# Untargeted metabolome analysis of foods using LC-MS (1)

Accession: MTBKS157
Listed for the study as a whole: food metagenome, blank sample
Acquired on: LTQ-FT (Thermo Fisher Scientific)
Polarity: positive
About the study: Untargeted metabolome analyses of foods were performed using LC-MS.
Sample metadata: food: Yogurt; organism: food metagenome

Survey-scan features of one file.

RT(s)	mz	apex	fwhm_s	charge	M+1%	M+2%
301	843.093	6.7e4	6	-	-	-
301	964.822	6.5e4	6	-	-	-
301	562.950	6.1e4	6	-	-	-
572	690.478	8.4e4	5	-	-	-
572	613.761	7.5e4	10	-	-	-
574	690.496	1.3e5	17	-	-	-
574	552.402	8.1e4	10	-	-	-
574	394.577	6.6e4	18	-	-	-
574	424.928	6.4e4	17	-	-	-
575	265.015	1.5e5	28	1	27	30
577	213.018	1.2e5	22	-	-	-
577	257.977	9.2e4	8	-	-	-
577	552.417	8.6e4	13	-	-	-
577	265.014	7.1e4	8	1	19	62
580	613.795	1.6e5	13	-	-	-
580	552.410	1.0e5	31	-	-	-
580	394.586	8.0e4	15	-	-	-
580	1380.981	7.9e4	10	-	-	-
582	410.951	9.6e4	22	-	-	-
583	789.155	1.4e5	32	-	-	-
583	690.524	1.1e5	12	-	-	-
583	629.839	7.9e4	17	-	-	-
585	208.039	1.3e5	43	-	-	-
585	613.806	1.1e5	13	-	-	-
587	426.928	1.1e5	32	-	-	-
589	613.784	1.7e5	13	-	-	-
589	789.143	1.2e5	17	-	-	-
589	213.017	1.1e5	26	-	-	-
589	748.640	1.1e5	38	-	-	-
589	208.038	1.0e5	37	-	-	-
589	424.931	9.1e4	23	-	-	-
589	394.579	8.7e4	19	-	-	-
589	447.428	6.2e4	34	-	-	-
591	750.201	1.5e5	41	-	-	-
591	613.862	8.5e4	31	-	-	-
591	282.990	7.8e4	21	-	-	-
591	1343.874	7.7e4	40	-	-	-
591	398.426	7.4e4	22	-	-	-
591	564.859	6.0e4	23	-	-	-
593	520.395	1.2e5	26	-	-	-
593	257.977	8.9e4	15	-	-	-
593	629.840	8.2e4	14	1	44	-
593	502.193	6.4e4	16	-	-	-
593	460.345	6.3e4	32	-	-	-
595	613.772	1.9e5	12	-	-	-
595	690.489	1.9e5	15	-	-	-
595	789.127	1.4e5	11	-	-	-
595	747.085	1.3e5	36	-	-	-
595	424.920	1.1e5	7	-	-	-
595	394.569	9.2e4	10	-	-	-
595	502.177	7.0e4	10	-	-	-
595	561.631	6.3e4	36	-	-	-
595	1104.763	6.2e4	12	-	-	-
597	296.970	2.9e5	36	-	-	-
597	690.509	1.8e5	31	-	-	-
597	562.950	1.8e5	41	-	-	-
597	517.715	1.7e5	36	-	-	-
597	499.882	1.4e5	32	-	-	-
597	561.193	1.3e5	43	-	-	-
597	1124.107	1.3e5	36	-	-	-
597	410.951	1.1e5	21	-	-	-
597	455.416	1.1e5	13	2	56	-
597	518.461	9.4e4	38	-	-	-
597	1125.866	8.8e4	34	-	-	-
597	390.437	8.8e4	23	-	-	-
597	846.067	8.2e4	38	-	-	-
597	518.835	8.0e4	34	-	-	-
597	520.712	7.5e4	38	-	-	-
598	964.820	1.9e5	41	-	-	-
598	213.018	1.9e5	26	-	-	-
598	962.240	1.8e5	36	-	-	-
598	690.497	1.7e5	19	-	-	-
598	562.070	1.7e5	38	-	-	-
598	967.415	1.6e5	36	-	-	-
598	612.644	1.5e5	36	-	-	-
598	265.015	1.5e5	10	-	-	-
598	516.971	1.4e5	38	-	-	-
598	677.018	1.4e5	38	-	-	-
598	959.674	1.4e5	36	-	-	-
598	1120.606	1.3e5	34	-	-	-
598	463.405	1.2e5	26	-	-	-
598	552.400	1.1e5	19	-	-	-
598	610.564	1.1e5	36	-	-	-
598	528.384	1.1e5	17	-	-	-
598	563.832	1.1e5	36	-	-	-
598	1127.630	1.0e5	34	-	-	-
598	1380.936	1.0e5	18	-	-	-
598	281.994	8.7e4	34	-	-	-
598	424.926	8.5e4	23	-	-	-
598	613.689	8.5e4	38	-	-	-
598	394.574	8.1e4	21	-	-	-
598	920.644	7.5e4	12	-	-	-
598	845.072	7.3e4	32	-	-	-
598	966.116	6.9e4	36	-	-	-
598	483.720	6.8e4	36	-	-	-
598	502.183	6.7e4	16	-	-	-
598	615.789	6.7e4	36	-	-	-
598	480.490	6.5e4	32	-	-	-
598	562.510	6.5e4	29	-	-	-
598	621.850	6.2e4	29	1	64	-
